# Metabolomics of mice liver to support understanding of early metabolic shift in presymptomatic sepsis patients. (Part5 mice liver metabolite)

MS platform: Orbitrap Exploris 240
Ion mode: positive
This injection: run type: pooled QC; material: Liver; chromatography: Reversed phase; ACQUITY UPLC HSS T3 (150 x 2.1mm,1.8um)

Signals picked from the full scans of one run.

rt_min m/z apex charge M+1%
5.04 359.240 6.2e5 - -
5.04 276.144 5.2e5 - -
5.04 446.272 4.9e5 - -
5.04 387.272 4.7e5 - -
5.04 444.229 4.1e5 2 29
5.04 471.220 4.1e5 - -
5.04 374.719 2.8e5 2 33
5.04 317.182 1.2e5 - -
5.05 575.125 9.4e5 1 25
5.05 153.066 9.2e5 1 9
5.05 138.043 5.8e5 1 7
5.05 369.013 5.3e5 - -
5.05 599.091 4.5e5 1 29
5.05 459.267 3.4e5 - -
5.05 313.126 2.9e5 - -
5.05 637.094 2.6e5 - -
5.05 358.712 2.2e5 - -
5.05 365.218 1.7e5 - -
5.07 310.176 1.2e6 1 18
5.07 274.176 6.2e5 1 15
5.07 258.145 2.7e5 - -
5.07 442.769 2.3e5 2 51
5.07 409.220 2.1e5 - -
5.07 388.256 1.3e5 - -
5.08 117.959 8.1e5 - -
5.08 123.055 5.3e5 - -
5.08 417.246 3.7e5 1 21
5.08 217.118 3.2e5 - -
5.08 201.123 2.5e5 - -
5.08 430.223 2.4e5 - -
5.08 542.623 2.0e5 3 76
5.08 316.187 2.0e5 - -
5.09 345.224 2.9e5 - -
5.09 199.144 1.9e5 - -
5.09 479.256 1.5e5 2 49
5.10 223.118 1.1e6 1 11
5.10 222.079 9.6e5 - -
5.10 627.175 8.4e5 1 32
5.10 269.113 3.2e5 - -
5.10 205.053 2.6e5 - -
5.10 359.265 2.4e5 - -
5.10 374.240 1.7e5 - -
5.10 681.094 1.2e5 - -
5.11 411.235 1.1e6 1 20
5.11 284.099 6.5e5 - -
5.11 152.057 5.3e5 - -
5.11 306.081 1.6e5 - -
5.12 189.123 1.2e6 - -
5.12 326.182 6.8e5 1 15
5.12 490.599 4.3e5 3 62
5.12 331.198 4.0e5 - -
5.12 302.135 2.2e5 - -
5.12 284.124 2.1e5 - -
5.12 332.182 2.1e5 - -
5.12 331.234 1.9e5 - -
5.12 342.127 1.3e5 - -
5.13 508.288 1.1e6 1 26
5.13 401.214 4.6e5 1 18
5.13 254.647 2.9e5 - -
5.13 430.230 2.5e5 - -
5.13 225.121 1.9e5 - -
5.13 207.080 1.5e5 - -
5.14 221.642 7.0e5 2 24
5.14 89.060 6.3e5 - -
5.14 246.145 4.1e5 - -
5.14 347.229 2.4e5 - -
5.14 332.170 2.1e5 - -
5.14 173.078 2.1e5 - -
5.14 363.170 1.9e5 - -
5.14 320.170 1.6e5 - -
5.14 348.070 1.5e5 - -
5.14 442.277 1.5e5 - -
5.14 133.086 1.4e5 - -
5.14 168.123 1.3e5 - -
5.16 280.129 4.4e5 - -
5.16 296.124 2.9e5 1 12
5.16 241.118 2.7e5 - -
5.16 258.145 2.2e5 - -
5.16 409.219 1.8e5 - -
5.16 588.310 1.7e5 - -
5.16 496.927 1.3e5 3 79
5.17 346.091 2.6e5 - -
5.17 330.201 2.6e5 - -
5.17 318.166 2.0e5 - -
5.17 265.182 1.9e5 - -
5.17 381.213 1.2e5 - -
5.18 292.169 5.8e5 - -
5.18 236.128 2.7e5 1 15
5.18 293.113 2.1e5 1 18
5.18 159.028 1.8e5 - -
5.18 215.660 1.7e5 - -
5.18 371.685 1.5e5 - -
5.18 203.102 1.3e5 - -
5.19 275.075 1.1e6 1 12
5.19 253.118 8.2e5 1 13
5.19 166.050 6.7e5 - -
5.19 243.183 4.7e5 - -
5.19 499.288 4.6e5 1 25
5.19 90.055 3.6e5 - -
5.19 271.093 3.4e5 - -
5.19 291.049 2.5e5 - -
5.19 114.055 2.3e5 - -
5.19 485.359 2.1e5 - -
5.19 345.213 1.8e5 - -
5.19 430.277 1.6e5 - -
5.19 253.093 1.5e5 - -
5.20 400.201 8.9e5 2 44
5.20 595.783 3.9e5 2 64
5.20 334.690 3.3e5 - -
5.20 99.044 2.7e5 - -
5.20 387.272 2.2e5 1 16
5.20 452.617 2.1e5 - -
5.20 539.941 1.6e5 3 80
5.21 359.240 1.3e6 1 14
5.21 535.218 3.9e5 1 27
5.21 388.219 2.2e5 - -
5.21 301.703 1.4e5 - -
5.21 678.422 1.2e5 - -
5.23 310.140 1.4e6 1 15
5.23 208.133 1.0e6 1 14
5.23 556.309 1.0e6 1 28
5.23 392.264 4.1e5 2 36
5.23 244.191 3.8e5 - -
5.23 644.300 1.3e5 - -
5.23 351.203 1.3e5 - -
5.24 331.234 2.4e5 - -
5.24 292.129 1.8e5 - -
5.25 72.081 1.1e6 1 6
5.25 823.922 9.9e5 2 84
5.25 211.105 7.4e5 - -
5.25 567.589 3.0e5 3 85
5.25 272.190 2.1e5 2 23
5.25 510.770 2.0e5 2 54
5.25 556.944 1.8e5 - -
5.25 544.320 1.7e5 - -
5.26 152.057 6.2e5 - -
5.26 288.144 2.3e5 - -
5.26 239.648 2.1e5 - -
5.26 324.192 2.0e5 - -
5.26 548.804 1.7e5 - -
5.26 268.104 1.5e5 - -
5.27 219.134 1.1e6 1 10
5.27 260.161 5.5e5 - -
5.27 283.129 2.9e5 - -
5.27 165.031 2.6e5 - -
5.27 432.257 2.4e5 - -
5.27 282.142 2.2e5 - -
5.27 553.298 2.0e5 - -
5.27 171.113 1.9e5 - -
5.27 415.719 1.9e5 2 45
5.27 241.116 1.7e5 - -
5.27 120.066 1.6e5 - -
5.28 551.312 2.2e5 2 67
5.28 283.176 2.1e5 - -
5.30 260.197 5.2e5 - -
5.30 245.100 4.3e5 1 10
5.30 867.438 4.1e5 2 96
5.30 413.138 3.3e5 - -
5.30 596.600 2.6e5 3 58
5.30 333.192 2.5e5 - -
5.30 120.081 1.7e5 - -
5.30 462.220 1.4e5 - -
5.31 346.197 4.2e5 - -
5.31 392.203 4.2e5 3 60
5.31 387.272 2.6e5 - -
5.31 229.663 2.0e5 2 28
5.31 558.302 1.8e5 - -
5.31 544.345 1.5e5 - -
5.31 463.625 1.2e5 - -
5.32 118.086 1.0e6 - -
5.32 320.175 6.4e5 - -
5.32 245.150 6.2e5 2 25
5.32 132.102 5.5e5 - -
5.32 488.283 4.2e5 - -
5.32 402.246 4.1e5 1 20
5.32 533.235 3.1e5 - -
5.32 239.137 3.0e5 - -
5.32 489.292 1.4e5 - -
5.33 192.138 8.9e5 1 13
5.33 302.196 3.6e5 - -
5.33 277.164 2.6e5 - -
5.33 430.277 2.5e5 - -
5.33 262.165 2.0e5 - -
5.33 554.289 1.3e5 - -
5.34 323.039 1.1e6 1 11
5.34 591.141 9.6e5 - -
5.34 569.159 9.4e5 - -
5.34 133.050 6.3e5 - -
5.34 193.131 5.8e5 2 15
5.34 297.108 4.3e5 - -
5.34 480.282 3.5e5 - -
5.34 136.014 3.4e5 - -
5.34 385.256 2.7e5 - -
5.34 154.025 2.5e5 - -
5.34 637.354 2.5e5 2 56
5.34 154.038 2.3e5 - -
5.34 300.701 2.0e5 - -
5.34 451.266 1.8e5 - -
5.34 385.008 1.7e5 - -
5.34 329.120 1.6e5 - -
5.34 499.215 1.4e5 - -
5.34 115.039 1.3e5 - -
5.34 417.198 1.3e5 - -
5.35 363.753 9.0e5 2 40
5.35 201.123 5.3e5 - -
5.35 235.658 4.0e5 - -
5.35 311.124 2.5e5 - -
5.35 293.113 2.2e5 - -
5.35 346.091 2.1e5 - -
5.35 432.224 2.0e5 - -
5.35 331.204 1.8e5 - -
5.35 292.133 1.4e5 - -
5.35 445.195 1.3e5 - -
5.36 352.198 9.7e5 1 18
5.36 441.251 9.2e5 2 46
5.36 279.134 6.1e5 1 15
5.36 389.170 2.3e5 - -
5.36 723.415 1.7e5 - -
5.36 425.238 1.5e5 - -
5.36 388.666 1.3e5 - -
5.37 373.219 5.4e5 - -
5.37 276.181 4.8e5 - -
5.37 416.262 1.8e5 - -
5.37 332.182 1.3e5 - -
5.37 368.549 1.2e5 - -
5.39 332.170 8.2e5 1 17
5.39 303.145 7.3e5 1 16
5.39 596.304 3.5e5 - -
5.39 298.656 3.2e5 - -
5.39 250.144 3.1e5 1 13
5.39 591.655 2.1e5 3 94
5.39 136.062 1.9e5 - -
5.39 354.214 1.3e5 - -
5.40 294.181 9.8e5 1 18
5.40 509.272 4.3e5 - -
5.40 230.139 2.4e5 - -
5.40 150.055 2.3e5 - -
5.40 403.219 2.1e5 - -
5.40 276.108 1.6e5 - -
5.40 380.149 1.4e5 - -
5.41 411.745 4.0e5 2 45
5.41 359.265 2.4e5 - -
5.42 485.359 9.8e5 1 29
5.42 278.117 2.0e5 - -
5.42 407.228 1.4e5 1 39
5.43 76.039 4.9e5 - -
5.43 146.081 4.1e5 - -
5.43 144.066 3.8e5 - -
5.43 282.143 1.6e5 - -
5.44 494.746 6.6e5 2 50
5.44 268.669 5.2e5 - -
5.44 235.111 4.4e5 - -
5.44 167.082 3.6e5 - -
5.44 241.118 2.7e5 - -
5.44 298.115 2.3e5 - -
5.44 84.044 1.9e5 - -
5.46 318.202 1.2e6 1 15
5.46 132.958 1.1e6 - -
5.46 147.047 9.5e5 - -
5.46 104.053 9.1e5 - -
5.46 430.225 7.3e5 2 43
5.46 252.109 6.2e5 - -
5.46 199.144 3.0e5 - -
5.46 443.280 2.2e5 2 47
5.46 365.720 1.6e5 - -
5.47 288.203 9.1e5 - -
5.47 281.113 5.1e5 1 18
5.47 551.319 4.4e5 1 31
5.47 465.293 4.4e5 2 49
5.47 247.129 1.6e5 - -
5.47 358.224 1.3e5 - -
5.48 451.237 4.9e5 2 42
5.48 361.198 2.8e5 - -
5.48 265.195 2.3e5 - -
5.48 489.778 2.2e5 - -
5.48 340.198 2.1e5 - -
5.48 326.854 1.7e5 - -
5.48 386.186 1.3e5 - -
5.49 501.253 1.1e6 2 53
5.49 128.130 1.1e6 - -
5.49 239.149 2.1e5 - -
5.49 256.175 1.6e5 - -
5.49 414.264 1.5e5 - -
5.50 267.098 8.5e5 - -
5.50 252.159 7.2e5 1 16
5.50 288.192 5.4e5 - -
5.50 332.170 4.1e5 - -
5.50 432.224 3.3e5 - -
5.50 120.044 3.0e5 - -
5.50 554.782 2.6e5 2 45
5.50 274.140 2.5e5 - -
5.50 320.175 2.4e5 - -
5.50 310.140 2.2e5 - -
5.50 289.079 1.4e5 - -
5.50 161.092 1.2e5 - -
5.51 219.134 4.9e5 - -
5.51 303.166 2.9e5 - -
5.51 459.256 2.7e5 - -
5.51 304.176 2.6e5 - -
5.51 133.061 2.1e5 - -
5.51 667.333 2.1e5 - -
5.51 439.241 1.8e5 - -
5.51 362.192 1.6e5 - -
5.51 296.122 1.5e5 - -
5.51 279.137 1.4e5 - -
5.51 354.115 1.3e5 - -
5.51 542.845 1.3e5 - -
5.51 325.148 1.2e5 - -
5.52 157.110 1.2e6 1 11
5.52 274.061 9.6e5 1 10
5.52 574.313 7.6e5 - -
5.52 484.756 7.6e5 2 58
5.52 401.185 6.1e5 - -
5.52 156.104 5.5e5 - -
5.52 664.172 5.2e5 1 35
5.52 137.087 4.7e5 - -
5.52 231.134 4.4e5 - -
5.52 573.306 4.4e5 - -
5.52 126.118 4.0e5 - -
5.52 138.093 2.5e5 - -
5.52 175.134 2.5e5 - -
5.52 387.271 2.1e5 - -
5.52 109.092 1.5e5 - -
5.52 543.798 1.4e5 2 75
5.53 274.212 1.4e6 1 14
5.53 265.079 7.9e5 - -
5.53 104.053 7.9e5 - -
5.53 276.155 5.7e5 - -
5.53 502.262 4.4e5 - -
5.53 529.832 3.9e5 2 56
5.53 187.108 3.0e5 - -
5.53 298.137 3.0e5 - -
5.53 544.769 2.4e5 - -
5.53 570.372 2.3e5 - -
5.53 385.209 1.4e5 - -
5.53 172.124 1.3e5 - -
5.53 524.244 1.3e5 - -
5.54 360.214 7.1e5 2 40
5.54 606.328 2.7e5 2 50
5.54 100.076 2.0e5 - -
5.54 567.877 1.6e5 2 60
5.54 450.306 1.4e5 - -
5.56 233.150 1.3e6 1 12
5.56 307.708 8.8e5 2 25
5.56 251.106 7.3e5 - -
5.56 215.139 6.1e5 - -
5.56 171.113 3.8e5 - -
5.56 280.669 3.1e5 - -
5.56 667.841 3.1e5 2 84
5.56 209.102 2.4e5 - -
5.56 389.251 1.8e5 - -
5.56 395.229 1.7e5 - -
5.56 710.850 1.7e5 2 79
5.56 474.304 1.7e5 - -
5.56 134.081 1.6e5 - -
5.56 268.127 1.3e5 - -
5.57 373.281 1.2e6 1 24
5.57 149.060 1.1e6 1 10
5.57 266.011 7.7e5 1 10
5.57 131.049 6.4e5 - -
5.57 385.085 5.1e5 - -
5.57 421.256 3.7e5 1 20
5.57 103.054 3.1e5 - -
5.57 487.257 2.9e5 2 45
5.57 331.234 2.6e5 - -
5.57 375.224 2.4e5 - -
5.57 352.214 2.4e5 - -
5.57 208.133 2.3e5 - -
5.57 246.145 2.2e5 - -
5.57 542.276 1.8e5 2 40
5.57 317.182 1.8e5 - -
5.57 167.083 1.4e5 - -
5.57 157.097 1.2e5 - -
5.58 369.175 6.6e5 1 17
5.58 485.308 5.7e5 1 26
5.58 349.154 4.5e5 - -
5.58 437.214 4.0e5 2 46
5.58 247.111 1.9e5 - -
5.58 107.049 1.6e5 - -
5.58 405.228 1.3e5 - -
5.58 304.187 1.2e5 - -
5.59 418.753 1.4e6 2 40
5.59 373.256 3.1e5 - -
5.59 271.109 2.3e5 - -
5.59 361.245 1.2e5 - -
5.60 384.772 2.5e5 2 47
5.60 555.307 2.0e5 - -
5.60 204.087 1.5e5 - -
5.60 381.177 1.4e5 - -
5.61 643.391 6.4e5 2 75
5.61 213.160 4.4e5 - -
5.61 429.263 4.3e5 3 73
5.61 310.174 2.9e5 - -
5.61 508.261 2.6e5 2 47
5.61 300.217 2.2e5 - -
5.61 568.297 2.1e5 - -
5.61 417.246 1.6e5 - -
5.61 360.167 1.6e5 - -
5.61 542.330 1.5e5 1 24
5.61 281.107 1.4e5 - -
